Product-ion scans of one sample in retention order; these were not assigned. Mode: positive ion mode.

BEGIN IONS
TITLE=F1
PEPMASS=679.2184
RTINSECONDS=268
105.0288 86
115.0537 54
179.0056 54
261.1121 57
289.2339 59
311.1804 54
337.1012 774
338.1005 120
356.7405 54
365.1317 999
366.1391 211
367.1456 86
368.9841 70
467.1054 61
479.7767 59
491.6552 57
513.1603 61
550.8304 57
591.3470 66
614.4315 57
663.2773 64
677.3519 84
END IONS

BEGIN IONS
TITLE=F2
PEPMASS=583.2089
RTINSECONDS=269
105.0349 605
123.0695 631
128.0573 684
143.0826 999
159.1144 578
173.1098 631
184.0737 684
197.1176 736
227.1654 578
245.1112 552
252.1679 578
255.0618 578
265.0743 552
325.1627 578
337.2253 578
338.1935 605
346.0482 605
349.1945 605
458.7690 631
523.2184 736
581.3152 710
581.3596 736
END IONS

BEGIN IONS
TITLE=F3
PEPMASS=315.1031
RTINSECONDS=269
95.0843 54
99.0408 52
103.0556 47
105.0313 195
106.0335 54
112.0854 58
141.0218 47
141.0926 54
147.0776 47
149.0576 999
150.0624 121
170.1172 58
177.0893 179
209.1162 54
209.1564 49
211.1278 52
220.1014 54
235.1330 60
265.1692 112
277.2094 72
312.9997 49
313.1527 128
END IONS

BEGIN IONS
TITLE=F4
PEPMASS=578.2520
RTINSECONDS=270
119.0848 144
143.0759 91
159.1184 95
183.1119 81
201.1245 260
229.1384 88
241.1432 81
261.1048 284
261.1440 186
267.1542 137
337.1011 999
338.1079 245
351.1560 98
355.2737 98
365.1343 144
366.1333 112
367.1360 88
381.1043 84
441.2106 291
442.2112 154
494.4762 95
501.2190 116
END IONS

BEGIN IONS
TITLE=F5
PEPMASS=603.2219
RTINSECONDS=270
131.0045 73
131.0864 92
157.1053 89
183.1066 70
227.0606 70
259.0922 116
261.1055 556
262.1095 134
324.1203 89
337.0975 101
349.1619 76
365.1325 999
366.1383 379
422.6731 70
431.2219 70
445.0922 76
449.2292 70
454.7239 76
533.2417 76
539.2545 70
551.3578 92
603.2238 70
END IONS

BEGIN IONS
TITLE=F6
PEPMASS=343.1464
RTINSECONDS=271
105.0324 826
106.0310 58
123.0397 64
125.0992 58
132.0853 64
135.0055 72
153.0467 64
163.0721 999
164.0763 196
211.0758 69
219.1027 78
227.2134 55
233.0706 78
253.0811 58
258.9566 66
259.0942 58
293.2069 55
323.2189 61
327.0894 78
329.1868 55
331.1702 72
341.3598 78
END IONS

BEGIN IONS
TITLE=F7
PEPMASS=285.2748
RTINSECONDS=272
111.0773 41
113.0959 40
129.0661 36
133.0973 56
149.1318 38
175.0668 33
177.1643 33
196.1002 38
206.1911 35
215.0953 46
217.0007 45
222.0970 36
224.0866 35
240.2297 999
241.2321 246
241.2884 35
251.1996 36
255.0491 35
260.1130 38
266.2215 35
266.2442 38
283.1196 40
END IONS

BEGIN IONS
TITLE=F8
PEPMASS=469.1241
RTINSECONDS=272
105.0309 406
125.0547 312
149.0906 328
171.1145 343
177.1590 297
199.1045 375
207.0806 375
243.0581 375
253.1445 312
261.1078 999
282.1302 359
304.1571 343
327.6844 453
342.1796 359
353.0550 343
378.1875 390
393.2116 359
406.1890 343
427.0992 328
430.3060 312
449.8110 375
467.2566 796
END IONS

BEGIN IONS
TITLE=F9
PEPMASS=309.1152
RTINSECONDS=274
129.0661 512
139.0761 640
145.0928 512
155.1049 538
160.0714 769
163.0736 538
172.1042 589
183.0690 538
189.1223 666
195.1270 563
221.8778 538
227.1955 563
229.1084 769
242.1508 589
255.1063 614
258.1000 563
265.0882 589
273.1595 538
273.1845 845
273.8763 563
294.9048 563
307.1475 999
END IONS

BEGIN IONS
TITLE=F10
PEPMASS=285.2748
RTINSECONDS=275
105.0308 108
106.0848 169
111.0773 98
129.0164 89
135.1117 103
142.9739 89
174.9010 94
181.1532 98
185.1569 108
218.1472 94
240.2293 999
241.1123 89
241.2324 286
245.1828 89
249.1555 94
251.1901 117
263.1518 117
266.2635 94
267.1662 117
277.0704 98
283.1362 113
283.2600 94
END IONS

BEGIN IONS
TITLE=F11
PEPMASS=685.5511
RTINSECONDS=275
148.0436 61
173.1150 64
183.1819 115
191.0630 72
217.9945 72
240.2303 999
241.2307 274
257.0832 64
300.1826 75
318.6812 67
329.1363 72
343.2928 525
344.2956 160
345.1279 91
366.2775 64
386.0416 69
447.0321 67
498.5473 75
546.3924 64
550.5643 64
571.6002 72
645.6033 69
END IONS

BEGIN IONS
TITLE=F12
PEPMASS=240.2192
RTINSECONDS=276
105.0314 419
105.0553 83
106.0342 58
108.0411 78
117.0884 67
123.1102 58
139.0760 67
149.1269 53
163.0730 999
164.0770 150
165.0828 58
181.1211 64
183.1745 58
199.0764 53
201.0082 53
209.1362 72
210.0314 64
219.1349 53
230.0783 53
238.1393 56
END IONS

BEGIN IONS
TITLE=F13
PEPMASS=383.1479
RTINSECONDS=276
107.0823 403
111.0542 421
125.0613 456
147.1137 438
149.0540 403
177.1245 368
186.1320 491
193.1185 368
203.0003 368
212.0850 421
223.0905 368
263.1356 385
309.1949 421
310.1850 385
313.1544 403
323.1436 999
327.1374 421
343.2062 526
365.1850 385
379.3945 385
381.2236 649
381.2609 614
END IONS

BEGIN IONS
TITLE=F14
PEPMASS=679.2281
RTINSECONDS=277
105.0736 46
109.0270 48
123.0791 43
151.1122 39
187.0690 50
247.1729 41
257.1743 52
312.9855 41
319.1640 41
336.2146 43
337.1024 375
338.1058 98
350.9510 39
365.1327 999
366.1364 282
367.1221 66
368.7128 52
395.1969 39
411.2693 39
514.1603 41
576.5781 46
677.4100 63
END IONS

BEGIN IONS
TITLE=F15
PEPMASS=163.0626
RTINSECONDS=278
91.0491 79
105.0314 999
106.0377 72
106.9833 54
107.0514 86
107.0690 68
109.1038 86
120.0543 86
121.1022 75
131.0567 194
133.0558 93
133.0971 79
138.0649 111
138.1280 68
141.9534 72
142.0695 104
154.0739 90
END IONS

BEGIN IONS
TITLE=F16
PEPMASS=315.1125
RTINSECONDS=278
103.0515 71
105.0330 283
106.0380 67
116.9981 105
123.1146 64
149.0585 999
150.0590 125
151.1072 64
164.0779 67
165.0215 81
171.9815 71
177.0908 115
177.9960 64
232.0214 74
247.0822 88
259.1772 71
265.1194 81
273.1625 67
291.0251 64
292.1251 67
295.1880 67
295.2255 67
END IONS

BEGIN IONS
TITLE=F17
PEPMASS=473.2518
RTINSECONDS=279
101.0576 110
111.0426 240
112.0447 50
129.0523 102
147.0618 43
147.0801 33
165.0895 39
179.0720 28
183.1011 63
201.1103 483
202.1112 50
227.1314 31
255.1573 162
256.1667 34
261.1085 29
265.1172 138
273.1668 143
323.1116 29
327.2065 33
383.2051 31
401.2144 999
402.2178 191
END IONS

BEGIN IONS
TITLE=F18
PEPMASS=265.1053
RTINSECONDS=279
86.0008 204
123.1257 189
129.0225 409
131.0818 189
135.1163 204
140.0554 204
147.0300 386
147.0486 189
157.0546 212
159.1143 227
165.0369 204
166.9994 356
185.0104 265
202.0638 242
203.0184 530
221.0305 507
229.0898 999
231.0866 341
238.1001 394
242.0795 227
257.0676 560
263.1129 333
END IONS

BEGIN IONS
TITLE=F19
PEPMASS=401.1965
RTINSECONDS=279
101.0602 202
111.0405 293
116.0838 220
116.9852 257
135.0794 220
163.0791 220
173.1124 220
183.0927 229
184.0466 202
201.1115 999
202.1127 330
227.1232 633
229.0865 211
231.0624 229
265.1168 238
273.1068 229
273.1685 348
355.2248 220
369.2131 211
388.1538 229
399.2336 614
399.2971 247
END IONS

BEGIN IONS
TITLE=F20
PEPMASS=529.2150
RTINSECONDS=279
104.1078 440
115.0344 339
119.0348 406
143.1047 390
158.1053 457
199.0932 474
203.0192 457
228.1673 356
245.0644 339
261.1046 508
267.1044 339
275.0800 339
294.1949 356
325.2200 423
337.1014 356
351.1857 339
377.1556 390
394.0239 390
441.1801 999
465.9980 406
483.1967 356
526.8197 406
END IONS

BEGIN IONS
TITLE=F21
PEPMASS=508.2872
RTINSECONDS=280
101.0589 152
111.0422 188
113.0451 19
127.0732 30
129.0533 75
147.0631 19
201.1113 257
202.1129 67
265.1196 37
273.1674 999
274.1704 163
291.1794 76
401.2143 753
402.2183 166
403.2254 44
463.1100 19
473.2719 835
474.2742 267
475.2765 47
476.2749 26
491.2801 127
492.2866 54
END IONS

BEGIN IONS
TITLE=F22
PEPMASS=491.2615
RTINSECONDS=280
101.0575 59
109.1018 23
111.0418 137
129.0522 56
149.0905 21
183.1010 30
201.1101 181
202.1127 28
255.1533 49
273.1676 999
274.1700 139
275.1693 39
291.1806 34
305.1656 23
401.2148 700
402.2175 59
403.2182 49
437.2499 21
453.3326 37
473.2727 468
474.2754 85
475.2853 62
END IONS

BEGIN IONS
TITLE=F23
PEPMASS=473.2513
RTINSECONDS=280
101.0590 413
111.0414 826
131.1183 280
170.0291 320
196.0890 360
201.1095 746
209.9248 293
217.1295 293
261.1052 466
265.1099 373
266.1176 386
294.1950 360
299.1742 293
317.2029 280
335.2603 280
363.2436 280
363.2702 280
383.1992 427
401.2175 999
402.2192 493
427.2593 293
431.9199 293
END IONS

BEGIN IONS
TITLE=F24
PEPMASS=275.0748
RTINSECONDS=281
77.9217 384
105.0323 749
112.0496 384
120.0827 461
129.0503 999
135.0771 403
149.0274 480
151.1073 403
153.0491 903
154.0444 403
155.0751 423
155.1048 403
171.1093 384
173.0392 403
175.1509 384
177.1642 423
185.0433 384
193.9843 442
201.1141 384
229.0722 423
233.1494 480
257.1936 423
END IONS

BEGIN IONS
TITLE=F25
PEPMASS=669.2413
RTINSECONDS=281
95.0475 999
125.0925 444
190.0503 555
203.1023 444
208.1255 518
221.0551 481
227.1468 832
232.1215 518
241.0783 555
247.1511 462
343.1742 500
353.2253 462
365.1353 684
370.1995 444
429.1971 444
459.2545 444
545.3566 536
551.3764 500
565.9436 610
597.3620 462
609.2614 444
611.0798 481
END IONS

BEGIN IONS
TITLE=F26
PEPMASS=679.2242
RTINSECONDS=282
130.1026 57
133.0624 65
145.0975 60
162.1127 65
165.0548 65
182.0615 62
253.1127 77
267.1370 60
295.2189 60
297.8174 57
307.1950 60
335.2086 107
337.1010 604
337.2161 72
338.1031 120
365.1340 999
366.1393 410
367.1388 155
431.2755 60
456.8079 70
509.1911 60
551.2037 70
END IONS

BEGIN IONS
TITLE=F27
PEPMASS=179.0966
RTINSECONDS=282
97.9890 154
103.0536 303
105.0316 371
105.0696 143
106.0378 120
106.0677 120
108.0433 143
112.0349 160
113.9633 194
116.0655 131
117.0666 131
118.0758 285
123.0425 862
124.0523 131
129.0210 308
139.0238 148
144.0434 154
157.1145 131
161.0953 999
162.0989 217
163.1269 223
177.0885 234
END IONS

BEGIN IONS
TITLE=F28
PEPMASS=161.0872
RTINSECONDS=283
103.0508 217
104.9290 102
105.0325 999
105.0757 106
106.0360 120
115.0521 227
117.0679 185
118.0790 74
142.0602 93
146.0684 236
150.0656 88
151.1049 97
END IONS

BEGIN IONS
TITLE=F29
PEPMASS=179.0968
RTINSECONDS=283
97.9871 345
104.0552 142
105.0330 573
105.0697 228
106.0332 142
109.0998 160
111.0439 173
115.0516 136
117.0674 234
119.0436 173
123.0420 888
131.0501 148
145.0306 148
147.0301 376
156.0771 166
159.1120 154
161.0951 999
162.0969 265
163.1346 142
166.0526 160
170.0448 136
177.0897 302
END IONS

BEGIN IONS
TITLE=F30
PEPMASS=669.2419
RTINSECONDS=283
117.0691 489
119.0371 574
123.0817 510
129.0652 595
131.0842 872
152.0425 531
161.1013 531
169.0978 999
173.0978 638
181.1026 553
227.1405 531
246.1459 553
251.1682 595
309.1462 829
323.1763 510
349.8089 744
373.2241 638
427.1980 531
431.1273 531
531.9573 553
565.3861 574
611.3604 553
END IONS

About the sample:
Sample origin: Homo sapiens
Acquired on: maXis
Material: skin swab
Dataset: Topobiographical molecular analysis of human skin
